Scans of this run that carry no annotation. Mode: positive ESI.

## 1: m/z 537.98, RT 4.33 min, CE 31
strong (>30%): 526.41
medium (5-30%): 305.81 320.49 349.70
weak (<5%): 177.11 221.04 229.71 243.11 251.51 273.55 291.12 295.65 300.05 314.74 329.29 335.06 364.43 379.04 393.70 496.72 502.65 517.46 520.09 520.87 527.79

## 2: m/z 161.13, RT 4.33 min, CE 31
strong (>30%): 87.10
weak (<5%): 129.11

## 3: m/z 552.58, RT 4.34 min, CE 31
strong (>30%): 541.01
medium (5-30%): 221.14 251.59 273.70 295.72 305.89 320.58 335.14 349.83 532.01
weak (<5%): 177.04 229.66 243.09 265.19 276.54 285.52 291.18 300.32 314.73 317.77 329.39 339.40 344.06 364.32 378.97 511.26 517.43 526.54

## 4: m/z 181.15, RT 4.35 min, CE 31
strong (>30%): 133.07 134.11
medium (5-30%): 135.10 148.98 163.07
weak (<5%): 160.92 162.03

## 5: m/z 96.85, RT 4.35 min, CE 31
strong (>30%): 55.17 69.22 79.21 97.09
medium (5-30%): 67.13 88.17
weak (<5%): 68.46

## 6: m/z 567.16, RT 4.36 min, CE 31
strong (>30%): 555.70
medium (5-30%): 221.09 229.55 251.53 273.46 291.23 305.86 320.52 335.07 349.98 532.15 546.77
weak (<5%): 177.14 199.23 243.05 265.13 285.40 295.45 300.13 314.85 317.41 329.52 344.21 364.37 379.10 526.15 541.12 549.32

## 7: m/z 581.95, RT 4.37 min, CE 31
strong (>30%): 570.39
medium (5-30%): 221.05 229.47 243.07 251.76 265.03 273.56 291.26 295.41 300.27 305.81 317.57 320.56 335.19 349.83 364.56 541.40 546.42 555.63 561.43
weak (<5%): 177.06 199.16 207.68 329.47 344.11 378.97 540.55 547.03

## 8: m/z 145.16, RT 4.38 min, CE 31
strong (>30%): 85.09 127.07
medium (5-30%): 86.09
weak (<5%): 99.11 103.08

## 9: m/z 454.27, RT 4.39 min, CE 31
strong (>30%): 364.32 408.28 410.34
medium (5-30%): 319.34 320.27 346.33 352.22 363.25 365.31 409.28 411.38 444.48
weak (<5%): 156.18 308.36 336.41 337.26 345.31 349.29 353.42 366.36 380.22 381.33 392.27 435.34

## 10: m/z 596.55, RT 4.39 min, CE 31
strong (>30%): 585.06
medium (5-30%): 199.17 221.11 229.61 243.23 251.47 265.04 273.55 285.41 291.18 295.59 305.83 315.05 317.49 320.52 335.04 349.81 364.50 379.10 561.46 570.26 576.08 578.98
weak (<5%): 177.16 393.73 437.91 549.68 555.22

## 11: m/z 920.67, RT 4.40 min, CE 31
strong (>30%): 801.02
medium (5-30%): 566.21 580.54 583.54 650.34 679.28 740.06 741.25 764.54 778.41 810.61 827.95 831.02 833.91 836.62 837.62 845.62 856.72 867.27 876.65 882.58 887.70 891.74 893.90 901.44 902.41 907.51 910.74

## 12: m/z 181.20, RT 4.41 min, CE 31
strong (>30%): 133.16 134.14
medium (5-30%): 135.10 148.98
weak (<5%): 132.19 136.16 160.92 162.00 163.04

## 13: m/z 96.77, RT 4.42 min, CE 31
strong (>30%): 55.22 69.03 79.15
medium (5-30%): 67.31 67.98 97.07

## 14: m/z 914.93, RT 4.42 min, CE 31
strong (>30%): 799.05 811.24 813.42 833.59 841.41 861.44 869.81 873.58 875.23 880.94 884.42 885.07 892.33 895.43 897.38 898.41 899.88 903.11 904.52
medium (5-30%): 798.30 832.56 847.59 856.19 865.85 871.08 876.32 896.49 901.28

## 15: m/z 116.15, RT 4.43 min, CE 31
strong (>30%): 70.08
medium (5-30%): 84.05

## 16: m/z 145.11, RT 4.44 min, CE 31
strong (>30%): 85.13 127.08
weak (<5%): 86.06 99.14 103.09

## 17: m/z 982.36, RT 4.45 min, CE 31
strong (>30%): 937.02 964.86
medium (5-30%): 777.13 842.60 892.09 892.76 898.15 899.05 914.62 921.40 930.86 931.70 936.31 938.38 943.07 944.09 945.49 946.68 948.11 953.92 955.26 959.20 960.42 961.68 962.46 963.65 966.59 968.66

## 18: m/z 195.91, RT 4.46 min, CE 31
strong (>30%): 164.03
medium (5-30%): 151.07 154.08 163.24 177.04 178.07
weak (<5%): 133.11 137.07 138.11 149.13 150.10 153.09 167.11 168.12 179.13

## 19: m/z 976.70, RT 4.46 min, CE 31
strong (>30%): 894.37 921.77 938.77 943.44 944.45 946.14 947.57 951.00 957.23 958.51
medium (5-30%): 509.33 551.29 657.50 789.42 833.22 835.58 846.00 881.33 899.04 901.67 917.27 923.71 925.70 932.95 940.93 942.11 948.36 955.93

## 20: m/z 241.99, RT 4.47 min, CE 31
strong (>30%): 225.12

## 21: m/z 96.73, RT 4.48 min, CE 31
strong (>30%): 55.09 69.12 79.12
medium (5-30%): 67.38 68.22
weak (<5%): 65.33 79.95

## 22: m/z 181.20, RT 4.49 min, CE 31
strong (>30%): 133.15 134.13 135.12
medium (5-30%): 149.01 163.07
weak (<5%): 132.10 136.07 160.99 162.02

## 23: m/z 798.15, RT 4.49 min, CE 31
strong (>30%): 748.17 754.17
medium (5-30%): 507.23 542.16 624.17 707.22 710.68 716.60 723.35 777.34
weak (<5%): 450.78 563.94 572.69 579.17 624.82 708.14 710.04 720.70 752.58 755.22 756.06 785.31 785.92

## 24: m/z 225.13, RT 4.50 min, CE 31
strong (>30%): 133.16 161.12 207.07
medium (5-30%): 119.05 134.22 162.17 165.17 174.10 208.19
weak (<5%): 175.22 177.08 179.08 189.15 192.09

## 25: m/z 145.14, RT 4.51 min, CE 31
strong (>30%): 85.10 127.05
medium (5-30%): 86.17
weak (<5%): 99.09 101.09 103.17

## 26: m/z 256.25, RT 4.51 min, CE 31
strong (>30%): 209.04 213.03 224.17 227.11 237.21 238.22 239.27
medium (5-30%): 130.21 181.19 185.25 193.36 194.60 197.19 199.17 210.09 211.07 212.14 219.11 223.05 224.94 228.13 229.09 236.40 240.23 242.37 243.05 246.98 256.21

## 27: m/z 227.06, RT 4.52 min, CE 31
strong (>30%): 133.14 134.14 162.18 208.08 209.10
medium (5-30%): 119.07 120.18 135.12 161.14 166.08 167.15 174.13 175.13 180.08 190.09 195.09
weak (<5%): 163.14 165.28 176.26 178.15 179.06 181.14 191.12 193.13 194.10 210.17

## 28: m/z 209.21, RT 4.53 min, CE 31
strong (>30%): 134.12
medium (5-30%): 133.22 135.12

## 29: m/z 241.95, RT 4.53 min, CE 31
strong (>30%): 225.13

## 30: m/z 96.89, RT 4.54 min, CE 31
strong (>30%): 55.10 69.14
medium (5-30%): 78.99 97.17

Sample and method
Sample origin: Rattus norvegicus
Acquired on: Thermo Q Exactive Orbitrap
Run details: material: brain tissue; method: positive mode, reversed phase C18-PFP; chromatography: Reversed phase; ACE Excel 2 C18-PFP (100 x 2.1mm, 2um)
Data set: Cocaine administration and withdrawal
